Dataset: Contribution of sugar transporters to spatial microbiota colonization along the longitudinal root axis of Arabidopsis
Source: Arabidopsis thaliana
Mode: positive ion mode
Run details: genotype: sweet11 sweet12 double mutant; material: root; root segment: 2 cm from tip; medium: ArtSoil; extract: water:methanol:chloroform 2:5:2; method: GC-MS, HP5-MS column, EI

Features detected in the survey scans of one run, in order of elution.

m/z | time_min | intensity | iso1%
333.1 | 15.08 | 3.9e3 | 36
332.1 | 15.10 | 5.5e3 | -
243.0 | 15.11 | 2.0e3 | -
217.1 | 15.11 | 1.1e4 | -
103.0 | 15.11 | 6.1e3 | -
218.1 | 15.11 | 6.0e3 | -
204.1 | 15.11 | 5.4e3 | -
219.0 | 15.11 | 2.3e3 | -
319.1 | 15.11 | 2.1e3 | -
129.0 | 15.11 | 4.5e3 | -
291.0 | 15.11 | 2.6e3 | 24
451.2 | 15.12 | 2.1e3 | 31
150.0 | 15.12 | 1.9e3 | -
203.0 | 15.12 | 1.5e3 | -
118.9 | 15.13 | 1.6e3 | -
191.0 | 15.13 | 9.1e3 | 23
131.0 | 15.13 | 8.9e3 | -
463.0 | 15.13 | 6.2e3 | 39
145.1 | 15.13 | 6.2e3 | -
279.0 | 15.13 | 5.6e3 | -
117.0 | 15.13 | 4.9e3 | -
250.9 | 15.13 | 4.3e3 | -
285.0 | 15.13 | 3.6e3 | 14
87.0 | 15.13 | 3.2e3 | -
370.1 | 15.13 | 2.8e3 | -
323.0 | 15.13 | 2.7e3 | -
386.9 | 15.13 | 2.3e3 | 30
535.0 | 15.13 | 2.3e3 | -
517.0 | 15.13 | 2.0e3 | 51
371.0 | 15.13 | 2.0e3 | 38
252.9 | 15.13 | 1.8e3 | -
345.0 | 15.13 | 1.8e3 | 35
235.0 | 15.13 | 1.5e3 | -
399.0 | 15.13 | 1.3e4 | 42
475.0 | 15.13 | 1.2e4 | 47
265.0 | 15.13 | 1.1e4 | 28
133.0 | 15.13 | 8.8e3 | -
205.0 | 15.13 | 8.6e3 | -
459.0 | 15.13 | 7.8e3 | 48
369.1 | 15.13 | 6.3e3 | -
384.9 | 15.13 | 5.8e3 | 28
248.9 | 15.13 | 5.2e3 | 29
477.0 | 15.13 | 4.9e3 | 30
339.0 | 15.13 | 4.5e3 | -
193.0 | 15.13 | 4.2e3 | -
487.1 | 15.13 | 4.0e3 | -
413.0 | 15.13 | 3.8e3 | 41
489.0 | 15.13 | 3.3e3 | 50
382.9 | 15.13 | 3.1e3 | 38
189.0 | 15.13 | 2.6e3 | -
488.1 | 15.13 | 2.5e3 | -
206.0 | 15.13 | 2.5e3 | -
359.0 | 15.13 | 2.2e3 | -
162.9 | 15.13 | 2.0e3 | -
549.1 | 15.13 | 2.0e3 | 40
519.0 | 15.13 | 1.8e3 | -
132.0 | 15.13 | 1.7e3 | -
177.0 | 15.13 | 1.6e3 | -
456.9 | 15.13 | 1.5e3 | 39
310.9 | 15.13 | 1.4e3 | -
353.0 | 15.13 | 1.4e3 | -
533.0 | 15.14 | 6.4e3 | 52
340.0 | 15.14 | 1.8e3 | -
563.1 | 15.14 | 1.4e3 | 56
96.0 | 15.14 | 1.8e3 | -
217.1 | 15.17 | 5.1e3 | 26
361.1 | 15.17 | 1.8e3 | 37
243.1 | 15.22 | 1.6e3 | -
345.1 | 15.25 | 1.8e3 | 38
331.1 | 15.25 | 1.9e3 | -
97.0 | 15.26 | 1.4e3 | -
333.1 | 15.32 | 1.4e3 | -
217.1 | 15.33 | 8.9e3 | 23
129.0 | 15.33 | 2.6e3 | -
189.0 | 15.33 | 2.1e3 | -
191.1 | 15.34 | 1.3e4 | 20
146.0 | 15.36 | 1.5e3 | -
291.0 | 15.39 | 1.5e3 | -
217.1 | 15.43 | 2.6e3 | -
203.1 | 15.43 | 1.8e3 | -
277.0 | 15.43 | 1.7e3 | -
161.0 | 15.44 | 2.6e3 | -
333.1 | 15.44 | 2.5e3 | -
129.0 | 15.44 | 2.2e3 | -
263.1 | 15.44 | 1.6e3 | -
237.1 | 15.44 | 5.7e3 | 24
348.2 | 15.44 | 2.6e3 | 26
175.1 | 15.44 | 2.2e3 | -
423.2 | 15.44 | 1.7e3 | 35
382.1 | 15.44 | 1.6e3 | 39
193.0 | 15.44 | 1.6e3 | -
279.1 | 15.44 | 1.5e3 | 20
201.1 | 15.47 | 2.7e3 | -
447.1 | 15.49 | 1.9e3 | 38
204.0 | 15.51 | 3.8e3 | -
101.0 | 15.52 | 2.5e3 | -
116.0 | 15.53 | 6.6e3 | -
161.0 | 15.53 | 4.2e3 | 17
160.1 | 15.54 | 2.9e3 | -
305.1 | 15.55 | 8.2e3 | 29
